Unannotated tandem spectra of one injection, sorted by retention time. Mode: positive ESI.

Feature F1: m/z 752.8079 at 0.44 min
"Ion m/z","I"
"752.8154","100.0"
"294.8745","68.3"
"654.8368","67.8"
"572.8292","62.4"
"292.8774","43.9"
"474.8561","34.6"
"556.8528","26.4"
"392.9049","25.3"
"570.8278","18.2"
"458.8781","17.4"
"234.9203","16.4"
"456.8789","15.9"
"490.8283","14.1"
"294.9278","14.1"
"496.9054","13.5"
"392.8514","13.3"
"218.9496","13.2"
"316.9205","13.0"

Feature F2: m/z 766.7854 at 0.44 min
"Ion m/z","I"
"766.7856","100.0"
"570.8347","72.2"
"292.8749","70.8"
"586.8029","60.0"
"488.8340","55.4"
"472.8521","48.6"
"668.8040","42.6"
"308.8496","25.0"
"316.9182","18.2"
"234.9172","15.5"
"390.8555","14.4"
"332.8980","12.9"
"496.9070","10.0"
"112.8951","9.0"
"136.9394","8.8"
"218.9447","8.1"
"602.7670","7.9"
"210.8715","7.1"

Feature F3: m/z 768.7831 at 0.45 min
"Ion m/z","I"
"768.7829","100.0"
"294.8734","62.8"
"572.8242","60.5"
"490.8264","57.6"
"588.8037","52.9"
"292.8759","50.2"
"670.8092","49.9"
"310.8464","33.8"
"316.9178","30.8"
"392.9059","30.0"
"474.8607","24.5"
"472.8627","23.2"
"392.8515","22.5"
"332.8966","19.3"
"234.9168","18.5"
"136.9382","14.0"
"318.9207","13.5"
"572.8806","13.4"

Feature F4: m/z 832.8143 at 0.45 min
"Ion m/z","I"
"832.8170","100.0"
"292.8773","37.4"
"734.8346","26.7"
"554.8552","26.5"
"472.8573","25.2"
"652.8335","22.4"
"316.9208","19.1"
"636.8568","15.6"
"456.8821","14.7"
"496.9029","13.0"
"512.8759","12.2"
"308.8471","11.0"
"570.8213","10.5"
"136.9384","9.3"
"300.9489","9.1"
"234.9176","8.6"
"488.8264","8.4"
"480.9275","8.3"

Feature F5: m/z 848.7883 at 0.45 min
"Ion m/z","I"
"848.7852","100.0"
"292.8768","81.4"
"750.8079","70.0"
"570.8323","69.8"
"652.8409","39.4"
"472.8565","37.8"
"668.8130","35.5"
"488.8283","32.3"
"554.8538","31.4"
"316.9204","25.7"
"456.8732","16.4"
"496.9013","15.8"
"332.8943","15.1"
"308.8554","14.0"
"234.9161","12.2"
"398.9264","11.5"
"390.8521","11.3"
"594.8755","11.2"

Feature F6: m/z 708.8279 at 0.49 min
"Ion m/z","I"
"512.8702","100.0"
"332.8955","71.4"
"234.9229","65.9"
"528.8330","46.6"
"414.9058","44.0"
"708.8379","43.1"
"610.8624","42.9"
"610.8465","38.6"
"316.9304","33.0"
"218.9438","27.7"
"610.7557","26.7"
"414.8823","24.7"
"136.9420","18.7"
"234.9094","16.6"
"178.8738","14.4"
"316.9187","12.0"
"430.8795","11.2"
"294.8690","4.6"

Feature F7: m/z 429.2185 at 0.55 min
"Ion m/z","I"
"429.2179","100.0"
"369.0024","24.2"
"414.2001","2.8"
"327.1587","2.4"
"346.9294","1.2"
"270.9476","1.1"
"327.1406","1.1"
"401.1939","1.1"
"390.9764","1.0"
"347.1345","1.0"
"341.1642","1.0"
"325.0083","0.9"
"278.0041","0.9"
"412.1785","0.8"
"105.0739","0.6"
"412.1570","0.5"
"368.8580","0.5"

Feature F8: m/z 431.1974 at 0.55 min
"Ion m/z","I"
"371.0004","100.0"
"369.0103","89.8"
"133.0683","77.8"
"136.9439","72.9"
"195.0374","50.7"
"373.1477","50.1"
"297.1143","35.8"
"370.9277","30.0"
"297.1375","26.8"
"112.8943","22.1"
"105.0662","21.3"
"222.9922","15.5"
"237.0835","12.0"
"414.1809","10.6"

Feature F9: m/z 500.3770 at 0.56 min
"Ion m/z","I"
"500.3746","100.0"
"483.3523","68.6"
"175.1345","11.9"
"465.3481","10.3"
"425.1427","9.8"
"387.1821","8.1"
"59.0512","7.6"
"233.1762","7.5"
"291.2142","6.5"
"117.0904","6.0"
"261.1211","3.4"
"262.1327","3.2"
"426.1298","2.9"
"447.3478","2.7"
"464.2677","2.4"
"115.0723","2.4"
"262.1102","2.3"
"261.1093","2.3"

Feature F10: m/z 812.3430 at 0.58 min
"Ion m/z","I"
"425.1356","100.0"
"426.1394","99.4"

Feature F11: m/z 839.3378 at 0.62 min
"Ion m/z","I"
"453.1669","100.0"
"425.1357","28.4"
"839.3386","10.3"

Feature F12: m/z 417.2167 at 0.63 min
"Ion m/z","I"
"417.2170","100.0"
"119.0854","76.1"
"120.0882","47.3"
"121.0928","12.3"
"135.0797","4.5"
"136.0846","3.0"
"118.0720","2.0"
"282.1381","1.9"
"117.0662","1.7"
"107.0853","1.7"
"137.0850","1.6"

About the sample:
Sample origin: Homo sapiens
Method: positive mode QTOF
Clinical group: healthy control
Material: fasted plasma
Dataset: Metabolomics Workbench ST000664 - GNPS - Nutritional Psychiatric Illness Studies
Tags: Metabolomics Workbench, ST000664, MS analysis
